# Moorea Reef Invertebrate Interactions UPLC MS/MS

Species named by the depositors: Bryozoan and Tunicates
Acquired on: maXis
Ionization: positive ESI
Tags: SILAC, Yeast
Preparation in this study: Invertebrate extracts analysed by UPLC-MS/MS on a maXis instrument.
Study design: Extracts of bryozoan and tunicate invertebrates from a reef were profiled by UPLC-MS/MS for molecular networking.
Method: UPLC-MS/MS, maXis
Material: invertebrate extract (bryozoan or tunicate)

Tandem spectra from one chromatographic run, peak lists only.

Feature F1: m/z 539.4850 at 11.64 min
1) 158.107 / 0.39
2) 158.961 / 0.45
3) 179.183 / 0.39
4) 198.224 / 0.53
5) 212.235 / 0.44
6) 223.094 / 0.39
7) 230.924 / 0.40
8) 256.258 / 0.68
9) 263.137 / 0.48
10) 277.203 / 0.55
11) 284.292 / 0.39
12) 311.184 / 0.40
13) 311.291 / 0.45
14) 363.255 / 0.42
15) 532.206 / 0.49
16) 537.326 / 0.42
17) 537.371 / 0.42
18) 539.480 / 1.00

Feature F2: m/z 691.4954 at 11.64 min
1) 121.099 / 0.06
2) 122.095 / 0.06
3) 162.015 / 0.05
4) 184.074 / 0.19
5) 281.015 / 0.06
6) 354.904 / 0.05
7) 422.887 / 0.05
8) 502.577 / 0.06
9) 523.702 / 0.07
10) 615.248 / 0.06
11) 623.236 / 0.06
12) 623.356 / 0.05
13) 623.500 / 1.00
14) 624.504 / 0.43
15) 625.438 / 0.06
16) 625.505 / 0.09
17) 628.526 / 0.06
18) 689.463 / 0.06

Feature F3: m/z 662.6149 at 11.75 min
1) 120.000 / 0.46
2) 123.121 / 0.48
3) 161.014 / 0.41
4) 251.156 / 0.51
5) 278.241 / 0.41
6) 325.219 / 0.75
7) 357.359 / 0.42
8) 397.246 / 0.44
9) 431.293 / 0.45
10) 471.107 / 0.40
11) 590.492 / 0.43
12) 591.476 / 0.80
13) 593.470 / 0.51
14) 617.603 / 0.41
15) 659.533 / 0.77
16) 659.622 / 0.41
17) 660.556 / 0.48
18) 662.605 / 1.00

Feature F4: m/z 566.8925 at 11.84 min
1) 55.065 / 0.11
2) 155.059 / 0.11
3) 158.964 / 0.74
4) 177.164 / 0.11
5) 183.117 / 0.09
6) 185.997 / 0.11
7) 210.083 / 0.10
8) 226.952 / 1.00
9) 227.953 / 0.09
10) 265.272 / 0.10
11) 284.296 / 0.11
12) 298.910 / 0.09
13) 310.306 / 0.09
14) 312.319 / 0.11
15) 362.926 / 0.09
16) 393.234 / 0.11
17) 493.227 / 0.09
18) 525.809 / 0.10

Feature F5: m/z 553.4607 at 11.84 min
1) 135.059 / 0.20
2) 221.201 / 0.16
3) 226.950 / 0.29
4) 239.241 / 0.14
5) 268.304 / 0.13
6) 286.309 / 0.16
7) 311.295 / 0.15
8) 313.358 / 0.16
9) 340.193 / 0.13
10) 390.867 / 0.14
11) 406.337 / 0.14
12) 523.108 / 0.15
13) 535.209 / 0.16
14) 536.521 / 0.14
15) 551.290 / 0.16
16) 551.360 / 0.13
17) 551.701 / 0.15
18) 553.459 / 1.00

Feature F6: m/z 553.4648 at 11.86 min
1) 135.001 / 0.16
2) 158.959 / 0.20
3) 200.950 / 0.20
4) 205.156 / 0.15
5) 216.054 / 0.17
6) 216.909 / 0.14
7) 226.950 / 0.29
8) 270.971 / 0.15
9) 288.287 / 0.24
10) 311.179 / 0.23
11) 365.230 / 0.16
12) 392.918 / 0.17
13) 431.959 / 0.17
14) 520.299 / 0.25
15) 550.626 / 0.23
16) 551.262 / 0.15
17) 551.640 / 0.16
18) 553.468 / 1.00

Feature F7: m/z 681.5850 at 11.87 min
1) 107.082 / 0.14
2) 115.082 / 0.14
3) 179.118 / 0.15
4) 226.953 / 0.15
5) 303.234 / 0.16
6) 312.218 / 0.17
7) 337.260 / 0.13
8) 356.357 / 0.13
9) 366.924 / 0.13
10) 379.302 / 0.15
11) 509.517 / 0.13
12) 615.494 / 1.00
13) 616.499 / 0.74
14) 617.500 / 0.17
15) 639.560 / 0.21
16) 643.449 / 0.13
17) 679.476 / 0.17
18) 681.586 / 0.38

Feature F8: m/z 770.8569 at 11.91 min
1) 61.997 / 0.06
2) 130.008 / 0.06
3) 138.062 / 0.05
4) 154.095 / 0.06
5) 184.072 / 1.00
6) 226.950 / 0.37
7) 294.942 / 0.14
8) 362.929 / 0.34
9) 363.924 / 0.06
10) 430.913 / 0.18
11) 431.914 / 0.08
12) 614.762 / 0.06
13) 709.459 / 0.06
14) 722.674 / 0.06
15) 744.508 / 0.06
16) 767.472 / 0.07
17) 768.478 / 0.08
18) 768.591 / 0.08

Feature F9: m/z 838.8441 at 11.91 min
1) 123.119 / 0.18
2) 158.966 / 0.23
3) 226.949 / 0.77
4) 227.952 / 0.15
5) 263.758 / 0.14
6) 274.259 / 0.14
7) 362.922 / 0.73
8) 362.980 / 0.22
9) 363.940 / 0.14
10) 430.913 / 1.00
11) 431.957 / 0.14
12) 498.904 / 0.18
13) 575.847 / 0.14
14) 650.807 / 0.16
15) 767.476 / 0.24
16) 811.747 / 0.14
17) 836.698 / 0.17
18) 836.815 / 0.14

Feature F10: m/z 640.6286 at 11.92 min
1) 171.810 / 0.17
2) 174.963 / 0.23
3) 223.152 / 0.18
4) 226.944 / 0.28
5) 254.953 / 0.16
6) 278.110 / 0.16
7) 283.260 / 0.25
8) 311.298 / 0.17
9) 312.335 / 0.16
10) 356.351 / 0.27
11) 357.353 / 0.19
12) 362.935 / 0.15
13) 574.504 / 0.17
14) 577.477 / 0.62
15) 637.518 / 0.84
16) 638.524 / 0.61
17) 638.695 / 0.16
18) 640.622 / 1.00

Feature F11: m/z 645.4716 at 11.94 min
1) 180.104 / 0.10
2) 184.074 / 0.10
3) 270.994 / 0.14
4) 283.263 / 0.13
5) 312.331 / 0.10
6) 315.221 / 0.11
7) 349.712 / 0.10
8) 456.455 / 0.12
9) 489.317 / 0.12
10) 577.477 / 1.00
11) 578.487 / 0.38
12) 579.483 / 0.15
13) 642.464 / 0.13
14) 642.611 / 0.11
15) 642.920 / 0.17
16) 643.487 / 0.11
17) 643.546 / 0.13
18) 645.464 / 0.10

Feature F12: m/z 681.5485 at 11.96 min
1) 107.086 / 0.09
2) 111.125 / 0.10
3) 135.001 / 0.09
4) 157.096 / 0.08
5) 226.953 / 0.14
6) 265.106 / 0.12
7) 280.264 / 0.09
8) 349.284 / 0.09
9) 356.363 / 0.09
10) 379.240 / 0.09
11) 409.280 / 0.09
12) 438.327 / 0.10
13) 607.375 / 0.09
14) 611.503 / 0.11
15) 615.497 / 0.13
16) 616.502 / 0.23
17) 679.421 / 0.10
18) 681.542 / 1.00
